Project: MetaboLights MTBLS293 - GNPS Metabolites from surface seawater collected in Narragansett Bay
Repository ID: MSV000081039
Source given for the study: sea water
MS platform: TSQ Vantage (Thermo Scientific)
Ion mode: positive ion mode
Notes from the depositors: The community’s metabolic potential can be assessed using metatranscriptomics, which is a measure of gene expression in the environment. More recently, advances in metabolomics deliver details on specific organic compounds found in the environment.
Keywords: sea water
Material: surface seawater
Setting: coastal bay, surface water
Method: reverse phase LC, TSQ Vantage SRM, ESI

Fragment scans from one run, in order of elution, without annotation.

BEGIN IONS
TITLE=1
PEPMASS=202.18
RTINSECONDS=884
67.0574 2
68.9441 3
77.8739 3
92.9492 7
102.0938 12
103.0317 2
113.8519 9
123.9612 2
128.1304 22
129.1124 4
132.0465 4
142.1494 47
156.1600 18
157.1144 16
160.0460 18
160.8123 68
163.1223 4
170.1292 17
172.1070 19
173.9614 19
179.0434 15
181.0021 100
182.2199 3
183.9891 41
185.0975 24
187.9146 13
188.8110 9
189.8387 36
END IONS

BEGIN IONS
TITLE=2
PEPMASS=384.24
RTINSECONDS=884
154.8985 16
176.8990 9
181.1732 4
195.2203 11
199.0370 4
224.9635 5
235.0777 4
249.0989 6
251.9239 4
260.9995 47
268.1207 8
277.1586 12
285.1982 11
289.1807 27
293.0719 8
299.1573 4
303.2759 5
304.9816 5
306.9937 15
310.3322 4
313.1183 25
320.7068 100
321.2283 37
327.3256 12
331.0349 15
338.2019 3
338.9310 20
341.1693 7
343.9090 4
347.9475 12
349.0867 51
357.6967 4
365.8820 58
366.4443 16
367.0836 33
378.1492 15
END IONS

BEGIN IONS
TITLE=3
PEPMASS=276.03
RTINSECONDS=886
91.0657 7
100.0819 3
105.1276 2
128.8700 6
130.9997 2
147.0165 6
149.0599 6
158.0994 12
170.2159 8
170.9980 20
193.1158 3
195.0285 17
197.1137 2
201.9626 2
204.9982 3
208.1983 7
215.2514 31
216.1763 26
216.9554 4
220.2441 8
229.0386 7
230.0889 5
230.9750 3
233.1650 3
234.0802 5
234.9955 100
240.0764 10
247.1758 8
257.0650 13
258.0912 70
259.2187 29
267.2605 23
END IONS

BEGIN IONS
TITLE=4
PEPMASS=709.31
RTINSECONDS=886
235.2734 20
271.2967 47
361.9315 62
373.2112 17
376.8241 52
385.1401 12
391.0026 64
444.9601 24
478.1961 15
501.1667 5
506.8935 60
512.5407 10
520.1867 48
547.3874 48
572.4614 55
575.3058 67
593.0771 50
599.4025 26
603.0062 44
608.4431 28
617.0746 44
651.4255 77
663.1177 37
665.3940 35
672.7950 13
673.4446 28
690.3083 65
691.2854 82
692.2087 100
END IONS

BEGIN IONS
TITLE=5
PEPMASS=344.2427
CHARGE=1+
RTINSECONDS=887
153.0186 6
170.9296 34
175.1235 3
193.1225 12
210.9853 71
221.1395 3
233.1130 10
237.1062 6
239.1584 4
251.0280 9
255.1122 14
264.0865 2
273.1769 71
281.1974 6
286.9636 3
291.1102 100
298.2417 2
308.9601 99
326.1391 8
326.8659 9
332.3338 2
END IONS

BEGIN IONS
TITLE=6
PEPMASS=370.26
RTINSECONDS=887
170.9270 10
173.1487 8
195.0266 8
202.0652 8
218.2399 6
225.1180 6
227.0096 6
233.0067 6
250.2349 12
257.7873 12
263.1122 12
273.1515 11
277.1435 14
278.1302 23
281.0529 43
283.1786 6
288.9636 9
299.0116 97
305.1584 7
307.0536 9
309.1248 14
315.2289 13
316.9275 83
323.0964 8
324.2063 7
325.0877 42
326.9435 16
335.0897 100
337.3682 14
341.6689 5
342.4014 6
343.1018 5
351.1645 36
351.8789 54
352.4280 32
353.0818 88
END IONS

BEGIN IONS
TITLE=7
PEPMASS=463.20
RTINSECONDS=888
175.1362 8
235.1982 3
237.0993 3
267.1230 43
271.0908 8
274.2816 5
281.3225 8
287.1624 4
289.2646 3
302.1195 4
333.3041 9
336.0761 5
339.1846 2
347.1974 21
365.1227 100
365.6844 8
368.9705 4
372.9280 3
374.3367 10
382.3173 2
383.1649 5
398.2372 3
405.2473 9
408.9248 2
410.2090 2
411.1673 3
417.1669 4
418.1230 50
419.4637 25
422.2513 3
426.1070 4
427.2499 15
431.1914 5
433.4102 4
443.0023 6
445.1888 25
END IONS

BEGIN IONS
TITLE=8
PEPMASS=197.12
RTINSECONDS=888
107.0740 4
119.1026 2
132.9517 4
135.0051 47
136.9474 3
150.8738 5
154.9810 3
155.9084 5
160.9658 12
169.1093 3
176.0068 39
178.9993 100
182.2055 2
188.1211 4
END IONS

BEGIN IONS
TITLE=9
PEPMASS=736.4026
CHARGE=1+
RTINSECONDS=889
264.2828 2
272.1665 5
370.2470 2
392.4555 3
393.1059 5
410.1888 6
440.4769 5
447.4741 3
506.3681 3
546.7773 3
583.5575 5
634.9399 6
636.8623 2
656.7014 4
675.4570 2
682.3163 5
697.7342 9
700.4680 18
718.3323 100
719.3693 14
END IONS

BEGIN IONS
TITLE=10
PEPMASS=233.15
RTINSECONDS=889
79.0524 2
108.9875 3
118.9441 15
130.9328 4
137.1626 7
145.0907 8
147.0394 17
148.9917 7
151.1100 11
153.0297 2
157.0374 9
159.0777 6
161.0008 4
163.1948 5
169.0748 3
171.1199 3
173.0745 15
175.0861 25
177.0594 3
182.0129 2
186.9716 18
189.2076 4
191.0578 100
197.1072 12
203.0117 2
205.1085 14
215.0808 66
216.0612 16
END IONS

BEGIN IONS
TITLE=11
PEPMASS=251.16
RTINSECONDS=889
80.9633 2
114.8811 3
116.9145 4
119.0187 3
121.1203 3
125.1244 6
125.8977 2
131.0665 2
134.9666 4
137.0108 10
143.1761 2
149.1443 6
151.1200 3
153.0488 9
157.0830 2
163.0704 22
172.9940 3
174.9723 8
180.9718 10
185.1524 3
187.0309 3
191.1201 8
194.2476 2
195.1118 6
200.8205 3
205.1505 11
207.1881 7
208.0113 5
209.1012 5
215.1329 23
218.9385 3
227.1140 3
227.9451 3
233.0356 100
END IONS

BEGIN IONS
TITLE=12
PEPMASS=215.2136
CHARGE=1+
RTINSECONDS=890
81.0589 4
94.9954 7
105.1266 5
109.1413 9
121.0985 6
140.9582 9
142.9952 3
143.9315 15
145.9767 3
155.0702 15
157.0229 17
159.1191 11
166.8927 5
169.1797 7
171.0086 6
172.9263 30
173.8471 32
178.9564 4
183.0764 5
186.2042 2
187.0619 40
194.1256 21
197.0348 100
197.9790 33
END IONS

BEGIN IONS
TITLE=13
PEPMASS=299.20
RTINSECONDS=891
129.0012 4
131.0395 3
133.0546 3
143.0877 4
145.0722 5
155.1102 2
157.0643 7
169.0237 3
171.0572 14
173.0965 3
183.0879 6
184.9636 10
187.1034 2
195.1981 6
197.0779 12
199.0707 15
201.1747 2
203.1131 2
205.0462 6
207.0890 6
211.0914 11
213.1371 5
215.1399 3
221.0087 15
225.2238 10
229.0514 4
231.0382 3
234.9601 2
237.1081 5
239.1111 20
243.1741 6
253.1870 21
257.1034 7
263.1252 54
271.2063 7
281.1400 100
END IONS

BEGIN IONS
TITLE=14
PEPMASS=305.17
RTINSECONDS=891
123.0766 5
135.0148 3
151.0519 97
185.1094 3
189.0270 18
189.9954 3
207.0278 100
221.1693 6
223.2487 2
229.1224 3
231.1252 3
243.0014 3
249.0203 20
259.1033 2
263.1432 2
269.2098 4
277.0201 25
287.1056 35
END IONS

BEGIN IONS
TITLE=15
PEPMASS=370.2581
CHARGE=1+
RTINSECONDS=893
110.9945 9
128.9403 39
146.9525 27
152.9368 6
203.1450 3
210.0150 5
213.1695 4
224.9484 3
235.0452 5
237.0533 5
241.0720 28
247.0337 4
256.0498 6
257.3021 4
258.9647 53
269.2590 4
271.1988 6
276.9528 3
279.1359 9
284.1381 4
287.1790 3
296.1498 4
297.2229 3
300.1791 100
313.1277 9
316.9052 6
318.0548 95
325.1298 13
329.3488 5
329.9131 3
331.9164 4
335.9706 8
340.2636 7
343.4062 3
353.0513 59
359.3650 4
END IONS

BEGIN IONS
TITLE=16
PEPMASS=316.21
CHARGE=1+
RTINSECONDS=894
142.9346 2
199.0084 5
201.9878 3
209.9074 2
231.2798 3
235.0599 6
241.2025 2
242.0600 8
243.1199 2
252.9744 85
262.2584 3
270.0535 3
271.0006 100
273.0478 4
280.0786 9
297.7274 3
298.2780 26
END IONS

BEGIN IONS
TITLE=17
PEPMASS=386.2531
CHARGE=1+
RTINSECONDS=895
119.1511 20
158.9518 7
163.1964 22
174.8774 9
181.7905 8
194.1086 7
200.0305 7
203.2126 5
234.1336 12
250.8987 13
253.3102 16
272.9452 5
288.8719 27
290.9978 7
296.9727 13
301.0326 5
304.0837 20
306.1350 5
307.1534 17
308.1895 18
309.1267 5
315.1067 69
322.8997 65
326.2608 22
329.0547 16
332.9668 49
340.7668 52
341.3633 41
345.0358 30
348.1701 15
349.0213 20
350.2976 17
350.9346 94
358.0677 27
368.1368 100
368.9896 90
END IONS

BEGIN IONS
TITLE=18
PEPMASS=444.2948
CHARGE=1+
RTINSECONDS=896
157.0806 3
188.9723 4
198.8857 4
253.1960 4
261.0937 2
263.1758 5
265.2678 9
273.1990 3
285.2505 12
293.2722 7
317.0301 2
319.0079 5
321.1737 6
333.2754 14
340.1681 2
341.2373 6
347.1367 7
349.0917 10
362.6942 2
363.4287 3
370.0316 2
373.3414 41
377.0397 9
381.2000 6
391.1244 100
399.2922 3
403.1287 7
407.0872 8
407.9861 10
409.1695 69
416.4782 5
417.2135 5
426.1300 23
426.7929 11
427.3353 17
435.2334 5
END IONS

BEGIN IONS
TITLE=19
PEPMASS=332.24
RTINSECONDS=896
112.9550 4
121.0785 4
127.1577 36
152.9955 3
170.9904 3
172.0421 12
180.1209 3
181.0447 9
193.1252 3
200.0751 4
209.8010 6
213.1637 3
218.1477 6
225.1337 51
226.0883 3
227.0370 2
229.2268 6
233.0136 4
240.0202 5
265.1686 9
271.2435 4
273.1163 3
277.9915 5
279.2430 5
282.9503 3
287.3417 10
288.1063 9
288.9512 3
294.7846 5
296.2988 8
297.1184 49
300.0750 7
312.2816 5
313.1631 2
314.0417 100
314.9141 13
END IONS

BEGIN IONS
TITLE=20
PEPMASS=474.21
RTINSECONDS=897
149.0025 13
158.9490 7
177.0265 8
203.1810 19
246.0955 16
251.9884 17
259.0940 18
281.2900 21
303.1219 13
337.0353 9
339.1441 12
342.9235 8
350.9938 14
360.2662 12
379.2514 8
387.1094 7
392.1999 52
394.1927 100
399.0127 9
403.1726 56
411.1985 7
412.3733 12
413.0099 29
416.0168 34
417.2292 9
420.4113 19
421.3151 13
428.9988 29
430.3921 14
437.3889 38
438.1228 41
438.9942 11
441.4295 30
455.8412 19
456.7320 48
464.5293 10
END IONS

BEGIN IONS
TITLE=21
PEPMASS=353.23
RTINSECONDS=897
130.9472 6
153.1644 2
163.1964 5
169.1172 3
174.9449 3
180.2283 2
197.1451 2
201.2232 2
209.0810 3
211.1357 3
247.0805 3
254.0323 4
258.9200 5
260.2317 2
262.9333 7
264.8625 3
270.8160 3
276.9126 3
281.2640 3
289.1700 5
293.0373 4
299.1464 16
305.3568 3
307.2166 2
308.0606 6
312.2032 2
317.1971 43
321.1132 3
323.3188 3
325.1491 3
335.1208 100
342.1616 3
344.1500 23
344.8579 7
END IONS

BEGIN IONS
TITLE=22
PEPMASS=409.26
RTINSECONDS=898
158.9789 4
161.0085 4
167.2017 7
169.2165 3
180.9030 2
182.8380 5
187.0800 5
211.0233 8
225.2648 5
229.2365 8
233.0609 3
239.0092 4
252.8939 4
263.1901 20
281.0332 24
282.2066 4
291.1316 3
293.0186 26
299.3090 14
315.1603 2
316.9022 5
327.1560 4
331.2169 6
333.2855 5
349.1168 9
359.2108 6
363.0470 13
364.3745 3
371.3675 4
373.1669 70
377.2246 5
390.2362 4
391.1565 100
END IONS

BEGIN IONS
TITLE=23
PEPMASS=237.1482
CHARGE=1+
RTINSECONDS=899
81.0742 2
98.9012 5
103.0670 2
109.0200 7
119.1531 4
121.1587 6
130.9845 10
133.1667 4
135.0457 6
137.0442 2
138.9886 3
144.0840 3
144.9969 3
149.0551 7
153.0266 6
156.9323 4
158.9947 100
160.8897 9
163.0909 10
165.0661 2
167.1350 2
173.1986 9
176.9567 40
178.9680 5
180.9693 42
183.2037 11
188.8970 5
191.0654 15
192.0510 3
195.0419 9
195.7828 5
201.1545 31
207.0055 2
209.0741 6
210.1990 3
219.0881 95
END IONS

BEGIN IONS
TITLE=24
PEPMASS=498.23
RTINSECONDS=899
171.8333 2
199.1120 14
257.0081 27
272.0739 42
273.0058 17
285.0153 20
291.1577 23
294.0345 23
302.9456 6
313.3125 22
322.0742 14
326.3675 14
332.1203 39
353.3362 14
357.1370 7
369.9022 41
376.3036 24
381.1922 6
391.2500 2
392.3573 6
398.3333 2
400.2622 32
416.9106 13
423.2126 22
434.9505 10
444.9094 45
451.9440 6
453.1956 7
462.2963 11
462.9258 56
466.5070 42
480.2207 100
489.4012 16
END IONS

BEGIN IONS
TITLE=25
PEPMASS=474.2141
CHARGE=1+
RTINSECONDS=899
153.0101 10
169.0608 9
195.0028 8
223.1997 8
265.0971 26
276.1458 20
277.2648 14
289.1301 18
294.2704 15
309.0576 26
311.0360 9
316.9922 13
325.1418 12
328.9683 13
342.8607 8
354.8336 10
356.3252 20
375.3827 39
376.1081 35
377.0537 14
378.9665 22
391.0390 10
393.0942 61
395.1523 63
405.3170 18
423.7201 23
424.2592 12
429.0551 22
429.8699 10
433.3556 13
437.4019 22
439.3286 62
455.8708 13
457.1087 100
458.1586 11
466.1494 37
END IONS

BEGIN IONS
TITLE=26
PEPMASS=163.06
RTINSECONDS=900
54.9150 3
80.9205 2
88.9879 23
90.9804 7
95.0126 3
101.0109 6
104.9730 4
106.8869 100
114.9799 4
116.9735 36
120.9251 35
121.9064 33
134.9941 47
142.1864 10
145.0288 50
151.0029 3
154.1394 4
END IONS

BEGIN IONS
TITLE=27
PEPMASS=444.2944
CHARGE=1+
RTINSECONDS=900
133.1458 14
195.0874 11
199.2419 13
226.7789 11
240.2338 14
257.0506 27
261.2130 11
271.9755 12
293.9420 14
294.8474 15
300.3179 11
319.0355 15
323.9961 29
333.1100 12
334.6727 11
349.3627 11
350.0016 18
360.2356 14
374.2565 17
375.2522 11
381.2429 13
382.2160 11
386.1370 15
392.0583 50
392.6528 12
398.8944 21
407.1953 55
409.2213 23
410.1516 98
416.9703 10
421.3047 14
427.2252 100
427.9790 39
429.5287 10
436.2821 20
436.7939 27
END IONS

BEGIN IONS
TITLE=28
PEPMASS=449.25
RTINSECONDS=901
195.0775 3
223.2299 3
265.2109 20
266.0998 6
277.1520 3
298.9852 4
333.2905 8
351.2210 60
352.2480 6
356.2990 5
364.8167 3
367.1080 4
368.0015 3
369.0771 6
375.1309 48
379.1262 100
380.3011 4
385.2198 3
391.1686 3
399.4167 3
403.0835 7
404.2220 4
404.7225 3
412.9979 7
413.6708 4
416.9608 6
430.3037 11
431.1846 42
END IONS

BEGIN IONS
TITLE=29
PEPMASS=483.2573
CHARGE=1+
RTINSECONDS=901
165.0498 3
207.1093 3
211.2216 5
223.2122 3
229.1479 4
277.1952 4
285.0502 2
292.0587 3
303.2421 13
321.1608 100
327.2256 3
337.2292 8
345.0623 8
352.8205 2
363.1620 14
369.3019 2
373.2730 4
387.1818 7
390.1281 2
391.2755 8
395.2408 2
395.9308 3
399.4788 4
411.2992 22
417.3814 5
419.2810 4
429.0249 14
429.8805 4
437.1481 3
439.0105 2
447.2141 31
448.3003 5
464.2290 5
465.2359 68
466.2758 3
472.0198 3
END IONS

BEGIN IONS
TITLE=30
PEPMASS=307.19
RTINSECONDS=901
109.0029 22
126.9560 3
135.0755 2
155.0108 3
179.0241 4
195.0012 7
213.1893 2
233.1369 5
243.0876 2
247.1436 4
253.1531 2
266.0489 2
271.1443 16
289.1279 100
290.0706 10
END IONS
